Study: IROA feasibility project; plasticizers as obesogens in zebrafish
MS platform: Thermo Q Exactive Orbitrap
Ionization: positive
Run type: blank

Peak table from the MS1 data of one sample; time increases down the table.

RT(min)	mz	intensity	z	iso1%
0.69	174.984	2.6e4	-	-
0.69	208.943	2.5e4	-	-
0.69	184.969	2.0e4	-	-
0.69	207.985	1.7e4	-	-
0.69	174.972	1.1e5	-	-
0.69	217.959	7.8e4	-	-
0.69	197.988	6.4e4	-	-
0.69	199.997	4.2e4	-	-
0.69	198.001	3.9e4	-	-
0.69	254.949	3.2e4	-	-
0.69	175.118	2.1e4	-	-
0.71	74.060	1.1e5	-	-
0.71	112.039	1.6e4	-	-
0.72	120.065	1.7e4	-	-
0.74	103.061	2.3e4	-	-
0.74	70.514	2.6e4	-	-
0.74	203.034	1.9e4	-	-
0.75	120.077	9.3e4	-	-
0.75	132.489	1.6e4	-	-
0.75	119.045	1.9e4	-	-
0.77	104.528	6.9e4	-	-
0.77	177.007	4.6e4	-	-
0.78	115.036	9.9e4	-	-
0.78	95.523	4.2e4	-	-
0.78	93.055	2.2e4	-	-
0.78	192.979	1.9e4	-	-
0.79	164.128	2.7e4	-	-
0.80	113.032	4.9e4	-	-
0.82	103.526	1.7e4	-	-
0.84	104.030	1.8e4	-	-
0.87	88.076	9.9e4	-	-
0.87	158.972	1.7e4	-	-
0.88	111.541	1.8e4	-	-
0.90	103.061	2.0e4	-	-
0.92	125.965	1.9e4	-	-
0.94	155.054	3.9e4	-	-
0.94	142.959	2.2e4	-	-
0.94	127.072	3.9e4	-	-
0.96	140.043	2.3e4	-	-
0.99	170.973	2.8e4	-	-
1.02	99.506	2.8e4	-	-
1.09	125.965	1.7e4	-	-
1.11	106.539	3.5e4	-	-
1.11	80.050	1.7e4	-	-
1.12	99.513	2.2e4	-	-
1.17	125.965	2.1e4	-	-
1.19	103.520	2.5e4	-	-
1.20	115.029	3.2e4	-	-
1.21	88.076	1.0e5	-	-
1.23	103.061	2.1e4	-	-
1.23	100.510	1.6e4	-	-
1.25	193.988	6.5e4	-	-
1.27	103.061	2.1e4	-	-
1.27	142.959	2.0e4	-	-
1.28	195.968	9.7e4	-	-
1.28	99.513	3.2e4	-	-
1.31	90.977	1.0e5	-	-
1.31	94.045	2.0e4	-	-
1.31	128.006	1.9e4	-	-
1.33	70.514	3.2e4	-	-
1.33	99.557	2.8e4	-	-
1.34	82.022	3.1e4	-	-
1.38	93.024	1.8e4	-	-
1.40	105.531	1.8e4	-	-
1.41	99.505	2.8e4	-	-
1.42	70.514	2.6e4	-	-
1.43	124.097	2.1e4	-	-
1.44	107.070	3.3e4	-	-
1.45	70.514	2.3e4	-	-
1.48	142.959	2.3e4	-	-
1.51	91.528	1.9e4	-	-
1.53	97.526	2.2e4	-	-
1.54	82.537	1.3e5	-	-
1.60	85.028	2.1e4	-	-
1.63	82.537	1.2e5	-	-
1.63	79.516	2.2e4	-	-
1.68	90.548	4.3e4	-	-
1.69	95.031	2.0e4	-	-
1.71	139.497	1.6e4	-	-
1.72	89.071	4.3e4	-	-
1.73	82.022	2.6e4	-	-
1.74	104.030	1.7e4	-	-
1.75	130.050	5.3e4	-	-
1.76	103.061	2.1e4	-	-
1.76	125.965	1.8e4	-	-
1.78	82.537	1.1e5	-	-
1.84	82.022	2.8e4	-	-
1.87	94.521	2.1e4	-	-
1.91	125.965	1.9e4	-	-
1.92	103.061	2.0e4	-	-
1.93	82.022	3.0e4	-	-
1.93	104.523	2.4e4	-	-
1.93	93.015	2.0e4	-	-
1.93	72.009	2.0e4	-	-
1.96	125.965	2.0e4	-	-
1.97	82.537	9.8e4	-	-
2.02	104.519	4.3e4	-	-
2.02	93.037	5.1e4	-	-
2.03	75.026	6.6e4	-	-
2.03	117.052	3.1e4	-	-
2.05	89.021	2.3e4	-	-
2.06	88.076	9.4e4	-	-
2.12	103.061	2.2e4	-	-
2.15	125.965	2.0e4	-	-
2.17	70.514	3.0e4	-	-
2.17	102.535	6.2e4	-	-
2.17	104.523	4.1e4	-	-
2.17	93.016	3.5e4	-	-
2.20	70.514	1.9e4	-	-
2.22	132.102	1.6e4	-	-
2.23	70.514	2.3e4	-	-
2.23	125.965	1.8e4	-	-
2.24	84.081	6.3e4	-	-
2.24	142.959	2.3e4	-	-
2.25	90.504	3.8e4	-	-
2.29	70.514	2.8e4	-	-
2.30	125.965	1.8e4	-	-
2.37	88.076	9.3e4	-	-
2.41	125.965	1.8e4	-	-
2.43	92.018	1.8e4	-	-
2.46	125.965	1.8e4	-	-
2.58	136.931	2.6e4	-	-
2.60	178.950	2.1e4	-	-
2.63	88.076	9.1e4	-	-
2.67	224.127	2.0e4	-	-
2.67	70.514	2.6e4	-	-
2.74	125.965	2.1e4	-	-
2.75	125.979	1.8e4	-	-
2.76	97.534	4.0e4	-	-
2.76	82.022	3.1e4	-	-
2.76	70.514	2.7e4	-	-
2.77	102.535	3.5e4	-	-
2.78	187.986	1.1e5	-	-
2.80	82.022	2.7e4	-	-
2.82	167.977	9.5e4	-	-
2.89	90.977	1.0e5	-	-
2.89	139.051	2.9e4	-	-
2.92	70.514	2.2e4	-	-
2.92	147.989	3.9e4	-	-
2.93	102.518	4.5e4	-	-
2.94	157.973	1.0e5	-	-
2.95	88.076	9.3e4	-	-
2.96	142.959	2.5e4	-	-
2.96	205.997	2.8e4	-	-
3.00	125.965	2.1e4	-	-
3.01	70.514	2.8e4	-	-
3.01	85.028	2.0e4	-	-
3.06	102.021	1.7e4	-	-
3.08	90.020	7.7e4	-	-
3.08	70.514	2.1e4	-	-
3.09	82.022	2.2e4	-	-
3.09	125.965	1.8e4	-	-
3.10	99.055	6.7e4	-	-
3.11	97.526	2.5e4	-	-
3.13	145.000	5.3e4	-	-
3.14	70.514	2.4e4	-	-
3.16	125.965	1.9e4	-	-
3.17	93.024	1.6e4	-	-
3.22	82.022	2.9e4	-	-
3.24	102.535	3.6e4	-	-
3.27	125.965	2.4e4	-	-
3.30	142.959	2.9e4	-	-
3.31	97.534	2.8e4	-	-
3.33	70.514	2.8e4	-	-
3.37	70.514	2.7e4	-	-
3.39	79.520	9.3e4	-	-
3.40	82.022	2.5e4	-	-
3.42	93.016	1.9e4	-	-
3.44	82.022	2.8e4	-	-
3.45	142.959	2.2e4	-	-
3.45	70.514	2.6e4	-	-
3.46	90.504	3.5e4	-	-
3.46	215.982	2.5e4	-	-
3.47	97.534	2.3e4	-	-
3.51	228.913	2.0e4	-	-
3.54	72.009	1.8e4	-	-
3.55	70.514	2.7e4	-	-
3.57	97.534	2.4e4	-	-
3.57	125.979	1.8e4	-	-
3.59	103.526	1.8e4	-	-
3.67	88.076	9.4e4	-	-
3.68	174.953	2.7e4	-	-
3.68	76.039	4.0e4	-	-
3.69	125.965	2.2e4	-	-
3.70	89.025	2.0e4	-	-
3.70	126.998	5.7e4	-	-
3.71	88.076	8.6e4	-	-
3.72	85.028	2.1e4	-	-
3.75	70.514	2.5e4	-	-
3.77	90.548	3.4e4	-	-
3.79	102.535	3.7e4	-	-
3.80	82.022	2.6e4	-	-
3.82	125.965	2.1e4	-	-
3.90	70.514	2.4e4	-	-
3.91	82.022	2.1e4	-	-
3.96	151.994	3.9e4	-	-
3.96	70.514	2.2e4	-	-
3.96	82.022	2.0e4	-	-
3.98	70.514	2.5e4	-	-
3.99	125.965	1.9e4	-	-
